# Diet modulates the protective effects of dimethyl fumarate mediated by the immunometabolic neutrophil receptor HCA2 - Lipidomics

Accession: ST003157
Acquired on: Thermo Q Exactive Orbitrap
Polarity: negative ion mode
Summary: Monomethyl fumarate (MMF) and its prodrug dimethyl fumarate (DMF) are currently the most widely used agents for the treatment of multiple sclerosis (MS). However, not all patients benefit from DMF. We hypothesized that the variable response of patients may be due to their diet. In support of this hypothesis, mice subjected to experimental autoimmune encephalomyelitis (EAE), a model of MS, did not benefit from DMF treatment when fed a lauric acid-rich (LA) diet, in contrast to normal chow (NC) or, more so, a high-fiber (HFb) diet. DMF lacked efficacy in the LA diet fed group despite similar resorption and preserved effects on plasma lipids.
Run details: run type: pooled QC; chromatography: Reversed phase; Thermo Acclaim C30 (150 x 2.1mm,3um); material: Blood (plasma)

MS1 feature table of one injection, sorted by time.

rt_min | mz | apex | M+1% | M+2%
8.23 | 804.520 | 1.1e5 | - | -
8.27 | 728.525 | 6.3e5 | 39 | -
8.27 | 1072.496 | 4.1e5 | 49 | -
8.27 | 1005.512 | 3.1e5 | - | -
8.27 | 1208.471 | 1.8e5 | - | -
8.27 | 1141.486 | 1.6e5 | - | -
8.27 | 1276.459 | 1.1e5 | - | -
8.27 | 1556.089 | 1.1e5 | - | -
8.27 | 1923.048 | 6.7e4 | - | -
8.27 | 1991.031 | 6.2e4 | - | -
8.32 | 1122.511 | 3.9e5 | 64 | -
8.32 | 1222.785 | 3.7e5 | - | -
8.32 | 1190.499 | 2.6e5 | - | -
8.32 | 1769.100 | 1.5e5 | - | -
8.32 | 882.548 | 1.2e5 | - | -
8.37 | 1860.081 | 5.3e5 | 82 | 54
8.37 | 1055.527 | 3.7e5 | 60 | -
8.37 | 770.512 | 3.4e5 | - | -
8.37 | 1674.099 | 3.4e5 | 90 | -
8.37 | 1742.089 | 2.1e5 | - | -
8.37 | 794.554 | 1.9e5 | - | -
8.37 | 810.567 | 1.7e5 | - | -
8.37 | 1700.109 | 1.7e5 | 105 | -
8.37 | 1597.119 | 1.4e5 | - | -
8.37 | 1681.069 | 9.9e4 | - | -
8.42 | 2532.668 | 6.4e5 | - | -
8.42 | 2323.675 | 5.5e5 | 132 | -
8.42 | 1632.120 | 5.2e5 | 101 | 103
8.42 | 602.483 | 4.5e5 | - | -
8.42 | 894.586 | 4.2e5 | - | -
8.42 | 867.549 | 3.5e5 | - | -
8.42 | 908.519 | 3.1e5 | - | -
8.42 | 1571.109 | 1.8e5 | - | -
8.42 | 1000.551 | 1.5e5 | - | -
8.42 | 1611.087 | 1.4e5 | 99 | 86
8.46 | 1586.107 | 4.2e5 | 65 | -
8.46 | 2392.662 | 4.2e5 | - | -
8.46 | 737.538 | 3.8e5 | - | -
8.46 | 2564.643 | 3.5e5 | - | -
8.46 | 688.493 | 3.4e5 | 53 | -
8.46 | 932.565 | 3.3e5 | 61 | -
8.46 | 764.556 | 2.2e5 | - | -
8.46 | 1543.099 | 2.2e5 | 86 | 83
8.46 | 1665.097 | 1.8e5 | 90 | -
8.46 | 910.518 | 1.1e5 | - | -
8.46 | 2534.671 | 1.1e5 | - | -
8.46 | 1655.097 | 9.1e4 | - | -
8.53 | 820.573 | 5.6e5 | 35 | -
8.53 | 1648.134 | 4.4e5 | - | -
8.53 | 1757.086 | 4.1e5 | 100 | 70
8.53 | 2487.680 | 3.7e5 | 131 | -
8.53 | 745.503 | 3.7e5 | - | -
8.53 | 2384.688 | 3.2e5 | - | -
8.53 | 2386.695 | 3.0e5 | 83 | -
8.53 | 2452.672 | 2.4e5 | 165 | -
8.53 | 2520.649 | 2.2e5 | 124 | 103
8.53 | 2624.650 | 1.6e5 | - | -
8.53 | 1825.074 | 1.5e5 | - | -
8.53 | 2915.911 | 1.5e5 | - | -
8.53 | 558.460 | 1.4e5 | - | -
8.53 | 2546.637 | 1.3e5 | - | -
8.53 | 2589.631 | 1.2e5 | - | -
8.58 | 361.163 | 4.8e5 | 19 | -
8.58 | 1818.107 | 4.2e5 | - | -
8.58 | 1485.204 | 4.1e5 | - | -
8.58 | 890.592 | 3.7e5 | - | -
8.58 | 846.588 | 3.4e5 | - | -
8.58 | 818.518 | 3.3e5 | - | -
8.58 | 893.567 | 1.5e5 | - | -
8.58 | 1786.064 | 1.3e5 | - | -
8.58 | 935.539 | 1.3e5 | - | -
8.58 | 2626.652 | 9.8e4 | - | -
8.64 | 864.502 | 3.3e5 | - | -
8.64 | 1080.540 | 2.9e5 | - | -
8.64 | 886.505 | 1.4e5 | - | -
8.64 | 771.518 | 1.1e5 | - | -
8.69 | 1583.098 | 4.9e5 | - | -
8.69 | 1650.086 | 2.7e5 | 107 | -
8.73 | 1694.082 | 4.7e5 | 99 | -
8.73 | 1030.523 | 4.2e5 | - | -
8.73 | 557.458 | 3.9e5 | - | -
8.80 | 1564.198 | 6.0e5 | 80 | -
8.80 | 1659.143 | 5.3e5 | - | -
8.80 | 1411.068 | 4.8e5 | 35 | -
8.80 | 830.496 | 4.4e5 | - | -
8.80 | 1529.129 | 3.9e5 | 66 | -
8.80 | 1535.107 | 2.9e5 | - | -
8.80 | 1813.082 | 2.0e5 | - | -
8.80 | 2476.635 | 2.0e5 | - | -
8.85 | 2526.650 | 5.4e5 | 77 | 75
8.85 | 2407.648 | 3.5e5 | 149 | -
8.85 | 908.564 | 3.2e5 | - | -
8.85 | 1600.096 | 2.8e5 | - | -
8.85 | 2382.653 | 1.4e5 | - | -
8.91 | 843.549 | 5.5e5 | - | -
8.97 | 2434.667 | 4.4e5 | 97 | -
8.97 | 847.535 | 4.4e5 | - | -
9.03 | 2410.661 | 5.8e5 | - | -
9.03 | 1534.104 | 5.2e5 | - | -
9.03 | 1624.141 | 2.8e5 | - | -
